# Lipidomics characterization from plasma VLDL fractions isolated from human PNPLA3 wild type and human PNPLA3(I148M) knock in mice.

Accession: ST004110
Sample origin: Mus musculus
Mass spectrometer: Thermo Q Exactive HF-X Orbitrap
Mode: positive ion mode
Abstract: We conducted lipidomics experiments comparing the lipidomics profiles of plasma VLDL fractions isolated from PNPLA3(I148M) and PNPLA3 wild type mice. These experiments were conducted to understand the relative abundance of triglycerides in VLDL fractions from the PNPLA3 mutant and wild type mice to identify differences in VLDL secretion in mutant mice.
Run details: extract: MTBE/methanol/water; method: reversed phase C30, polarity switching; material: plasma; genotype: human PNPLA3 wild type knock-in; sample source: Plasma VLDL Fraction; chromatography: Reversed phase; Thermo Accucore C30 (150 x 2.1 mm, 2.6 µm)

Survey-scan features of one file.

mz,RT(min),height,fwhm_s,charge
230.2479,14.93,2.2e5,105,-
443.1832,14.93,1.8e5,11,-
210.1796,14.93,1.7e5,61,-
752.5599,14.95,5.4e5,15,1
521.5049,14.95,3.6e5,127,-
987.8949,14.95,2.5e5,62,-
932.6237,14.95,2.4e5,6,-
532.5305,14.95,1.8e5,17,-
732.5490,14.95,1.8e5,59,-
718.5757,14.96,1.1e6,12,1
748.5863,14.96,8.4e5,11,1
846.6386,14.98,4.7e5,11,1
862.6327,14.99,5.2e5,12,1
745.6228,15.01,5.7e5,10,1
802.5758,15.01,5.2e5,8,1
840.6407,15.01,2.6e5,17,-
208.0395,15.01,2.3e5,135,-
420.3320,15.01,1.7e5,18,-
512.4162,15.04,4.8e5,440,-
746.6598,15.05,5.4e5,28,1
796.5842,15.05,2.4e5,15,-
203.1497,15.07,9.1e5,12,-
203.1558,15.07,5.9e5,10,-
203.4005,15.07,3.9e5,12,-
858.5985,15.07,2.4e5,11,-
1001.9075,15.07,1.8e5,13,-
1067.9448,15.07,1.8e5,8,-
522.5082,15.07,1.7e5,26,-
437.3607,15.07,1.7e5,21,-
745.5928,15.08,5.3e5,13,-
203.4066,15.08,2.9e5,12,-
369.3492,15.08,2.0e5,11,-
744.6762,15.08,1.9e5,30,-
730.6628,15.10,2.9e5,22,-
415.2114,15.10,1.9e5,70,-
765.7207,15.11,1.9e5,17,-
201.1598,15.11,1.7e5,47,-
797.6586,15.13,7.3e5,8,1
798.5427,15.13,6.9e5,7,1
759.6729,15.13,4.4e5,31,-
725.6876,15.13,3.3e5,34,1
814.7136,15.13,3.1e5,36,-
785.6891,15.13,3.0e5,14,-
743.6781,15.13,2.7e5,36,-
425.7852,15.13,2.1e5,11,-
859.7621,15.13,2.0e5,39,-
842.6037,15.13,1.9e5,8,-
254.1611,15.13,1.7e5,42,-
723.5215,15.13,1.7e5,91,-
210.1602,15.13,1.7e5,7,-
644.4951,15.14,3.1e5,160,-
665.6003,15.14,1.7e5,13,-
329.1935,15.14,1.7e5,64,-
360.1805,15.16,2.4e5,184,-
269.1607,15.16,1.9e5,47,-
332.1492,15.17,3.3e5,322,-
288.9220,15.17,1.8e5,10,-
754.5752,15.22,2.3e5,5,-
659.6051,15.22,1.9e5,42,-
660.5577,15.24,3.4e5,7,1
261.1098,15.25,9.8e5,359,-
768.5887,15.25,3.8e5,15,1
804.5919,15.25,3.6e5,8,1
761.6733,15.26,1.9e5,14,-
232.1546,15.26,1.7e5,44,-
231.1593,15.26,1.7e5,50,-
846.5992,15.28,2.8e5,8,-
571.4618,15.28,2.8e5,269,-
277.0694,15.28,1.8e5,15,-
297.2035,15.28,1.8e5,50,-
749.6175,15.30,2.3e5,16,-
549.5364,15.33,3.4e5,73,-
703.5454,15.33,2.8e5,9,-
268.1763,15.33,1.8e5,67,-
772.6207,15.34,9.4e5,19,1
770.5703,15.34,7.6e5,8,1
659.5143,15.34,1.7e5,43,-
771.6390,15.36,2.3e5,8,-
850.6330,15.37,1.8e5,14,-
800.5579,15.42,5.2e5,7,1
233.0789,15.43,3.3e5,419,-
284.2948,15.46,3.0e5,213,-
748.5242,15.49,1.8e5,54,-
770.6068,15.52,4.9e5,12,1
774.5416,15.54,3.7e5,7,-
1028.9191,15.54,1.8e5,15,-
337.1046,15.57,7.8e5,135,-
822.5985,15.57,4.2e5,11,1
255.2179,15.57,2.0e5,67,-
227.1004,15.57,1.7e5,47,-
226.1744,15.58,5.0e5,355,-
309.1306,15.58,1.7e5,39,-
818.6057,15.58,1.7e5,16,-
336.3260,15.60,2.0e5,64,-
610.5416,15.60,1.9e5,6,-
636.5574,15.62,5.7e5,6,1
848.6556,15.63,3.2e5,12,-
641.5127,15.63,2.1e5,6,-
704.5612,15.63,1.7e5,8,-
807.6360,15.69,3.8e5,9,1
369.2979,15.69,1.7e5,38,-
614.5512,15.71,6.8e5,6,1
766.6121,15.71,6.7e5,16,1
636.5327,15.71,5.8e5,6,1
365.1360,15.71,5.1e5,64,-
1033.8894,15.71,3.8e5,15,1
255.1063,15.71,2.4e5,59,-
849.6584,15.71,2.2e5,11,-
1011.9072,15.72,2.9e5,16,1
310.3106,15.72,1.8e5,5,-
804.6287,15.76,3.7e5,20,-
856.6442,15.78,3.4e5,9,1
211.0927,15.78,2.2e5,146,-
409.2551,15.78,1.7e5,67,-
729.6620,15.81,8.6e5,16,1
641.5988,15.81,4.3e5,10,-
221.1761,15.81,1.8e5,65,-
1022.8374,15.81,1.7e5,39,-
663.5807,15.83,6.6e5,13,1
1027.9143,15.83,4.2e5,16,1
776.5567,15.83,3.8e5,8,1
805.6312,15.83,2.4e5,18,-
743.6780,15.83,2.3e5,30,-
637.6252,15.83,1.8e5,86,-
658.6255,15.84,5.3e5,10,-
786.6867,15.86,2.7e5,4,-
384.3475,15.86,1.9e5,21,-
315.1226,15.86,1.7e5,45,-
224.7895,15.87,2.1e5,29,-
642.6025,15.87,1.9e5,10,-
716.5965,15.87,1.7e5,7,-
745.6567,15.89,1.1e6,17,1
780.5916,15.89,9.8e5,7,1
761.6867,15.89,4.2e5,12,-
659.6296,15.89,2.8e5,8,-
621.6300,15.89,2.5e5,9,-
791.6911,15.89,2.5e5,16,-
800.1094,15.89,2.3e5,5,-
878.5864,15.89,2.3e5,7,-
789.5517,15.89,2.3e5,7,-
769.7175,15.89,1.9e5,5,-
242.0348,15.89,1.8e5,65,-
202.9127,15.90,2.6e5,10,-
202.9186,15.90,2.2e5,9,-
859.7619,15.90,1.9e5,15,-
252.1448,15.90,1.7e5,20,-
789.6854,15.91,1.2e6,18,-
786.6912,15.91,3.0e5,11,-
381.1495,15.91,2.5e5,27,-
751.6337,15.91,2.5e5,24,-
430.3644,15.91,1.8e5,27,-
203.1639,15.91,1.7e5,8,-
826.6326,15.93,1.2e6,11,1
864.6465,15.93,6.2e5,21,1
1072.9444,15.93,3.2e5,16,-
875.7567,15.93,2.5e5,22,-
745.6939,15.93,2.0e5,11,-
719.6508,15.93,1.7e5,20,-
785.6891,15.95,2.2e5,15,-
1042.9287,15.95,2.0e5,24,1
1003.8418,15.95,1.8e5,26,-
551.2410,15.95,1.8e5,22,-
390.2979,15.95,1.7e5,13,-
269.1607,15.95,1.7e5,5,-
739.5728,15.96,5.2e5,87,-
626.5146,15.96,2.2e5,3,-
1068.9439,15.96,1.7e5,20,-
323.1827,15.96,1.7e5,77,-
679.5758,15.97,7.2e5,230,-
299.2581,15.97,3.5e5,6,-
346.3332,15.97,3.2e5,7,-
570.5475,15.97,2.8e5,5,-
747.5246,15.97,2.6e5,47,1
782.6525,15.99,3.0e5,6,1
628.5000,15.99,2.8e5,153,-
223.0700,15.99,2.3e5,26,-
227.1005,15.99,2.0e5,61,-
1041.9298,15.99,1.8e5,17,-
323.1454,15.99,1.7e5,85,-
612.5319,16.00,2.5e5,5,-
987.8952,16.00,1.8e5,64,-
590.5514,16.03,3.3e5,6,-
742.6119,16.03,2.3e5,12,-
752.5581,16.03,2.1e5,8,-
241.2023,16.05,3.2e5,133,-
268.1398,16.05,1.9e5,133,-
385.2927,16.05,1.7e5,65,-
249.1709,16.08,1.8e5,110,-
213.1711,16.08,1.7e5,57,-
778.5765,16.09,1.8e5,11,-
746.5684,16.11,5.5e5,10,1
756.6363,16.11,3.6e5,6,-
279.1816,16.11,1.8e5,129,-
798.6377,16.15,4.0e5,15,1
807.6374,16.17,2.9e5,9,-
211.1175,16.18,8.9e5,381,-
808.6721,16.18,2.8e5,6,-
565.5673,16.20,6.4e5,9,-
792.5916,16.22,3.1e5,7,-
659.6046,16.22,1.9e5,61,-
